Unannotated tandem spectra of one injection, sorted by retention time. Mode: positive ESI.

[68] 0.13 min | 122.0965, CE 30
strong (>30%): 122.097
weak (<5%): 79.054

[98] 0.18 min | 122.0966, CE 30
strong (>30%): 122.097

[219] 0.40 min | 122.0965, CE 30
strong (>30%): 122.097
weak (<5%): 79.054

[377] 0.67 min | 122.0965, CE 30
strong (>30%): 122.097
weak (<5%): 79.055

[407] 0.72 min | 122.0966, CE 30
strong (>30%): 122.097

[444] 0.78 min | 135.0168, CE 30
strong (>30%): 66.381 68.470 76.536 89.980 92.145 124.459 127.728

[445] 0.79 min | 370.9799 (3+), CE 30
strong (>30%): 135.017 137.014 147.065
medium (5-30%): 85.301 250.277 292.597 313.813

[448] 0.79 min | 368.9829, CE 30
strong (>30%): 135.017
medium (5-30%): 202.921 312.838
weak (<5%): 55.059

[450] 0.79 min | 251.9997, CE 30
strong (>30%): 93.868 97.081 129.831 135.017

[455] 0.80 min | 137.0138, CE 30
strong (>30%): 71.096 94.065

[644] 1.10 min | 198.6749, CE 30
strong (>30%): 55.054 69.070 83.086 97.101

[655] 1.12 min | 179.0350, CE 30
strong (>30%): 114.037 115.041
medium (5-30%): 55.055 56.058 71.990 119.053 120.056 179.039
weak (<5%): 72.994

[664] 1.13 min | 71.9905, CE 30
strong (>30%): 71.990
weak (<5%): 59.967

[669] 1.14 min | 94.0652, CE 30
strong (>30%): 94.065
weak (<5%): 67.054

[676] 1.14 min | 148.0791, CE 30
strong (>30%): 55.343 58.010 72.545 73.231 101.971

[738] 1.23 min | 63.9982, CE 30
strong (>30%): 50.120 50.785 51.769 52.210 53.231 53.307 55.213 55.564 56.908 59.616 60.460 61.429 61.890

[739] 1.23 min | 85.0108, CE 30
strong (>30%): 85.011

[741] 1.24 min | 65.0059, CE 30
strong (>30%): 65.006
weak (<5%): 59.967

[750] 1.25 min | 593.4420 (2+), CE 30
strong (>30%): 89.060 133.086
medium (5-30%): 85.101 87.044 97.101 102.068 117.091 124.080 155.099 177.113 221.138 243.152 289.134
weak (<5%): 199.126 217.664

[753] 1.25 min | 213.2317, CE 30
strong (>30%): 67.082 126.002 181.039

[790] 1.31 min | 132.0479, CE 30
strong (>30%): 61.011
medium (5-30%): 132.047

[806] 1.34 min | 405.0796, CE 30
strong (>30%): 405.079

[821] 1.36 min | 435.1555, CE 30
strong (>30%): 130.065
weak (<5%): 318.097

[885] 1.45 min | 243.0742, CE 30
strong (>30%): 243.074
weak (<5%): 243.133

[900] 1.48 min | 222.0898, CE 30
strong (>30%): 177.074
medium (5-30%): 163.059 176.071 205.069

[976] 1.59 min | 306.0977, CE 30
strong (>30%): 130.065

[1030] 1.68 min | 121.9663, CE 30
strong (>30%): 94.048
medium (5-30%): 93.045
weak (<5%): 79.054

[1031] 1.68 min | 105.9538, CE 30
strong (>30%): 64.927

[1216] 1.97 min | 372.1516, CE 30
strong (>30%): 52.716 52.871 105.824 108.438 175.075 300.805 337.174

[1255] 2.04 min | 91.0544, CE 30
strong (>30%): 91.054
medium (5-30%): 65.039

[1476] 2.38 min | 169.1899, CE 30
strong (>30%): 101.060 169.190
medium (5-30%): 59.049

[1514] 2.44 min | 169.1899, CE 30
strong (>30%): 101.060 169.190
medium (5-30%): 59.049

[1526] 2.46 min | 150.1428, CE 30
strong (>30%): 91.069
medium (5-30%): 60.081 150.143

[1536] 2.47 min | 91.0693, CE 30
strong (>30%): 91.069
weak (<5%): 65.039

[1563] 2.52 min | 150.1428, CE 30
strong (>30%): 91.069
medium (5-30%): 60.081 150.143

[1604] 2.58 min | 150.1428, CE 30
strong (>30%): 91.069
medium (5-30%): 60.081 150.143

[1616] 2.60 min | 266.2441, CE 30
strong (>30%): 102.128

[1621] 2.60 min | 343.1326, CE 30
strong (>30%): 130.065

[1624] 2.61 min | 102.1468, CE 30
strong (>30%): 58.065 74.097
medium (5-30%): 72.081

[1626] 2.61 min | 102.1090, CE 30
strong (>30%): 58.065 74.097
medium (5-30%): 72.081

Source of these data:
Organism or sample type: Arabidopsis thaliana
MS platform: Thermo Q Exactive HF hybrid Orbitrap
Material: plant tissue
Method: HILIC amide, positive mode
Title: Arabidopsis Nit1 knockout metabolomics
Accession: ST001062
